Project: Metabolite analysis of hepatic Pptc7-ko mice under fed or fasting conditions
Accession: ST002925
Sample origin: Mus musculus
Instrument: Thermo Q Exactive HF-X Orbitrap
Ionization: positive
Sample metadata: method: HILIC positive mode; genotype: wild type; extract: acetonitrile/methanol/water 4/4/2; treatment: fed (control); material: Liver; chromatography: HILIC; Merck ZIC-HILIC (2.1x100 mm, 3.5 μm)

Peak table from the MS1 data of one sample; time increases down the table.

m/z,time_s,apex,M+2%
360.201,56,3.1e5,-
441.332,56,7.7e5,-
254.211,56,3.1e5,-
104.993,57,2.7e6,-
344.228,57,1.7e6,-
116.071,57,1.1e6,-
223.090,57,8.9e5,-
329.280,57,5.9e5,-
209.102,57,5.8e5,-
327.201,57,4.3e5,-
335.200,57,3.5e5,-
724.527,57,2.9e5,-
84.045,57,2.3e5,-
233.065,57,2.2e5,-
106.066,58,2.9e6,-
407.200,58,1.5e6,-
121.032,58,6.8e5,-
120.048,58,2.5e5,-
808.516,58,2.3e5,-
890.407,58,2.2e5,-
299.149,58,2.7e6,-
135.080,58,2.7e6,-
337.105,58,2.5e6,-
165.076,58,1.2e6,-
641.187,58,1.2e6,98
102.055,58,1.1e6,-
627.259,58,7.1e5,-
728.394,58,6.9e5,-
349.183,58,6.1e5,-
790.450,58,5.1e5,-
548.235,58,4.8e5,-
645.181,58,4.5e5,-
983.577,58,4.3e5,-
107.086,58,4.0e5,-
316.176,58,3.7e5,-
369.348,58,3.5e5,-
491.086,58,3.5e5,-
406.108,58,3.5e5,-
129.055,58,3.2e5,-
197.120,58,2.8e5,-
718.534,58,2.7e5,-
147.065,58,2.3e5,-
222.128,59,4.3e5,-
261.199,59,4.8e5,-
83.061,60,1.8e6,-
102.055,60,1.3e6,-
355.332,60,7.4e5,-
310.210,60,5.4e5,-
270.218,60,4.7e5,-
180.175,60,3.8e5,-
227.212,60,3.4e5,-
388.254,60,8.7e5,-
108.056,60,8.3e5,-
197.947,60,7.4e5,-
337.037,60,2.4e5,-
198.812,61,5.7e5,-
197.447,61,5.3e5,-
198.307,61,4.7e5,-
212.164,62,6.0e5,-
217.155,62,3.8e5,-
215.176,62,3.0e5,-
130.086,62,1.2e6,-
198.185,62,7.7e5,-
230.175,62,4.3e5,-
208.170,62,3.9e5,-
928.620,62,3.7e5,-
252.157,62,2.5e5,-
203.139,63,7.8e5,-
238.147,63,6.4e5,-
362.241,63,5.5e5,-
458.290,63,5.4e5,-
301.231,63,3.9e5,-
260.129,63,3.4e5,-
257.222,63,2.7e5,-
340.259,64,6.3e5,-
139.050,64,2.3e5,-
134.081,64,1.5e6,-
136.039,64,3.8e5,-
960.543,65,7.2e5,-
289.248,65,5.4e5,-
712.301,65,4.9e5,-
815.507,65,2.7e5,-
200.089,65,2.6e5,-
906.637,65,2.3e5,-
213.105,65,2.2e5,-
383.144,65,1.7e6,33
177.066,65,1.1e6,-
154.050,65,5.6e5,-
113.071,65,4.9e5,-
225.133,65,4.6e5,-
235.167,65,4.0e5,-
168.066,66,1.1e6,-
127.087,66,6.3e5,-
247.115,67,1.5e6,-
577.519,67,6.0e5,-
460.269,67,5.8e5,-
432.280,67,5.4e5,-
469.327,67,4.5e5,-
246.152,67,3.4e5,-
603.535,67,2.9e5,-
527.202,67,2.8e5,-
347.168,67,2.5e5,-
407.189,67,4.3e5,-
575.504,68,6.8e5,-
100.076,68,4.7e5,-
771.513,68,2.9e5,-
549.184,69,3.0e6,62
298.168,69,1.0e6,-
150.055,69,5.0e5,-
320.150,69,3.8e5,-
277.177,69,3.0e5,-
553.178,69,2.9e5,-
157.097,69,2.5e5,-
256.075,69,2.8e5,-
124.087,70,3.0e6,-
222.116,71,2.8e6,5
219.063,71,6.7e5,-
251.090,71,5.0e5,-
476.307,71,4.7e5,-
515.315,71,2.3e5,-
453.296,72,5.7e5,-
665.301,72,5.0e5,-
865.536,72,3.2e5,-
291.141,72,2.3e5,-
181.107,72,2.5e6,-
395.168,72,5.8e5,-
297.102,73,4.0e5,-
392.212,73,2.8e5,-
196.144,73,2.7e5,-
252.109,73,2.4e5,-
912.540,74,2.4e6,21
664.298,74,1.3e6,-
721.507,74,9.9e5,-
152.948,74,4.1e5,-
322.847,74,3.1e5,-
235.913,74,4.5e5,-
520.333,74,3.4e5,-
413.778,74,3.0e5,-
242.106,74,3.0e5,-
166.098,74,2.6e5,-
312.201,74,2.3e5,-
189.123,75,4.3e5,-
288.149,75,4.2e5,-
421.317,79,4.5e5,-
147.076,79,2.9e5,-
161.092,79,2.4e5,-
815.359,79,2.3e5,-
384.772,79,7.4e5,-
154.086,81,1.3e6,-
256.850,81,3.2e5,-
69.045,81,1.3e6,-
285.217,81,2.7e5,-
731.491,82,3.6e5,-
496.273,83,2.3e6,-
680.480,83,1.7e6,-
514.283,83,6.0e5,-
558.247,83,4.8e5,-
525.260,83,3.8e5,-
695.499,83,3.5e5,-
564.358,83,3.1e5,-
274.212,83,2.5e5,-
407.301,83,2.4e5,-
483.249,83,2.2e5,-
518.312,83,7.1e5,-
159.063,84,2.6e5,-
183.149,84,2.3e5,-
134.060,85,4.5e5,-
257.981,85,5.9e5,-
112.059,85,5.3e5,-
475.325,86,2.8e5,-
464.283,89,3.0e6,4
522.286,89,2.0e6,-
482.294,89,1.1e6,-
453.343,89,4.9e5,-
286.274,89,2.9e5,-
115.050,89,2.6e5,-
694.496,90,7.4e5,-
608.386,90,2.3e5,-
167.093,91,7.2e5,-
182.129,91,3.8e5,-
172.040,91,2.6e5,-
523.289,91,5.5e5,-
460.181,92,2.8e5,-
150.058,93,4.1e5,-
311.269,93,3.6e5,-
192.123,93,3.4e5,-
86.061,93,4.5e5,-
282.010,93,2.9e5,-
708.512,94,1.4e6,12
500.304,94,1.1e6,-
104.071,94,9.4e5,-
544.268,94,7.6e5,-
435.199,94,7.1e5,-
402.264,94,5.1e5,-
750.520,94,2.9e5,-
257.168,94,2.6e5,-
268.227,94,2.3e5,-
113.071,95,6.6e5,-
293.896,95,2.9e5,-
174.112,95,2.3e5,-
107.967,95,2.5e6,-
148.993,95,1.4e6,-
192.944,95,5.9e5,-
233.915,95,4.6e5,-
208.918,95,4.1e5,-
324.845,95,3.7e5,-
277.922,95,3.4e5,-
187.144,95,2.8e5,-
123.941,96,1.3e6,-
166.097,96,3.0e5,-
517.331,97,6.8e5,-
365.178,97,5.0e5,-
538.260,97,2.7e5,-
140.082,98,1.7e6,-
261.199,99,6.4e5,-
356.352,99,1.1e6,-
222.152,99,3.5e5,-
169.134,99,3.3e5,-
531.310,100,1.4e6,-
536.265,100,8.8e5,-
358.368,100,4.7e5,-
285.254,101,8.5e5,-
485.358,101,2.0e6,7
74.097,102,7.3e5,-
210.062,103,6.8e5,-
291.141,104,4.8e5,-
245.222,105,1.5e6,-
217.137,105,6.8e5,-
277.126,105,2.7e5,-
130.086,106,2.9e6,-
330.336,106,2.5e6,-
256.850,106,1.4e6,-
262.238,106,2.7e5,-
182.085,107,2.8e6,5
384.772,107,2.5e6,-
205.051,108,1.1e6,-
434.780,108,3.5e5,-
202.942,108,3.4e5,-
120.066,108,1.8e6,-
183.069,110,1.8e6,-
500.348,110,6.5e5,-
130.159,110,9.8e5,-
124.087,111,3.0e6,-
90.055,112,1.2e6,-
210.087,112,3.2e5,-
218.175,113,2.4e5,-
245.186,113,1.1e6,-
206.066,113,3.4e5,-
576.237,113,3.2e5,-
83.061,115,2.5e6,-
137.059,115,7.5e5,-
138.128,115,1.1e6,-
74.061,115,3.8e5,-
538.281,116,3.1e6,-
498.288,116,2.7e6,-
533.326,116,2.7e6,-
346.331,116,1.5e6,-
270.083,116,1.3e6,-
516.299,116,1.2e6,-
560.263,116,1.1e6,-
796.527,116,8.0e5,-
800.514,116,7.9e5,-
554.255,116,5.4e5,-
548.284,116,4.3e5,-
908.599,116,3.4e5,-
537.180,116,3.0e5,-
645.241,116,2.5e5,-
192.159,117,2.7e6,-
462.267,117,1.4e6,-
317.189,117,6.9e5,-
444.383,117,4.3e5,-
71.061,117,8.5e5,-
190.126,117,5.8e5,-
142.123,117,5.2e5,-
727.351,117,3.0e5,-
761.445,117,2.7e5,-
87.056,117,2.6e5,-
539.284,118,9.5e5,-
681.483,118,9.0e5,-
173.067,118,8.8e5,-
809.523,118,4.0e5,-
292.065,118,3.3e5,-
760.441,118,2.6e5,-
607.391,118,2.3e5,-
137.059,119,9.6e5,-
234.041,119,6.6e5,-
165.113,119,4.0e5,-
463.270,119,3.7e5,-
345.221,119,2.2e5,-
370.295,119,4.2e5,-
102.055,120,5.5e5,-
129.066,120,4.0e5,-
230.140,120,3.3e5,-
273.978,120,2.4e5,-
130.050,121,3.9e5,-
166.097,121,3.5e5,-
137.059,122,9.6e5,-
71.061,122,7.8e5,-
276.280,123,1.3e6,-
177.088,123,3.7e5,-
274.567,123,2.8e5,-
799.511,123,2.7e6,-
550.266,123,1.7e6,-
430.368,123,7.9e5,-
211.118,124,5.5e5,-
346.274,124,5.4e5,-
936.720,124,3.0e5,-
232.136,124,2.7e5,-
71.061,125,8.8e5,-
299.269,125,2.9e5,-
362.326,126,4.7e5,-
111.056,127,9.1e5,-
98.072,127,4.7e5,-
233.100,127,2.5e6,-
79.990,127,8.8e5,-
356.352,128,1.4e6,-
521.335,128,1.0e6,30
270.123,128,7.1e5,-
358.368,128,6.6e5,-
585.375,128,5.3e5,-
102.067,128,5.2e5,-
190.053,128,2.7e5,-
127.087,128,2.4e5,-
212.095,129,8.5e5,-
168.113,129,4.1e5,-
111.056,129,7.9e5,-
88.076,129,6.6e5,-
234.206,129,2.6e5,-
102.092,129,2.4e5,-
74.097,130,8.0e5,-
293.191,130,6.0e5,-
132.102,130,2.6e5,-
90.092,131,4.8e5,-
213.160,131,2.2e5,-
132.048,131,2.2e5,-
248.249,132,2.5e5,-
139.050,133,3.7e5,-
316.175,133,3.7e5,-
98.060,133,2.9e5,-
723.484,133,5.1e5,-
372.347,134,3.4e5,-
177.106,135,3.7e5,-
272.295,135,3.4e5,-
437.193,136,2.0e6,-
687.442,136,4.7e5,-
104.107,137,6.7e5,-
111.520,139,3.0e5,-
138.128,139,1.2e6,-
290.269,140,2.9e6,-
588.410,140,9.4e5,-
494.566,140,6.0e5,-
438.197,140,5.2e5,-
500.348,140,4.6e5,-
374.363,140,4.2e5,-
522.598,140,3.1e5,-
332.316,141,9.9e5,-
130.159,141,1.0e6,-
74.097,142,7.7e5,-
499.291,143,7.1e5,-
554.255,143,5.8e5,-
722.509,143,5.5e5,-
291.272,143,5.2e5,-
576.237,143,5.2e5,-
566.428,143,3.1e5,-
466.535,143,2.7e5,-
517.302,143,2.7e5,-
214.253,143,2.7e5,-
495.569,143,2.2e5,-
244.263,143,1.4e6,-
683.311,143,6.6e5,-
122.071,143,2.8e5,-
248.035,144,3.5e5,-
104.993,145,1.5e6,-
99.056,145,8.7e5,-
304.284,145,2.7e6,-
805.378,145,1.2e6,-
783.395,147,3.0e5,-
269.182,147,2.7e5,-
139.042,147,2.6e6,-
161.092,147,1.8e6,-
365.178,147,1.5e6,-
232.061,147,1.3e6,-
144.066,147,7.9e5,-
370.295,147,5.5e5,-
104.993,148,2.2e6,-
290.295,148,2.2e5,-
81.045,149,8.6e5,-
99.056,149,8.0e5,-
130.123,149,6.1e5,-
138.128,150,1.3e6,-
347.335,150,3.7e5,-
269.101,151,1.7e6,-
682.308,151,1.6e6,-
478.180,151,7.8e5,-
266.088,151,5.0e5,-
538.281,151,2.9e6,-
560.263,151,1.7e6,7
268.387,151,3.9e5,-
276.280,152,1.7e6,-
222.152,152,5.2e5,-
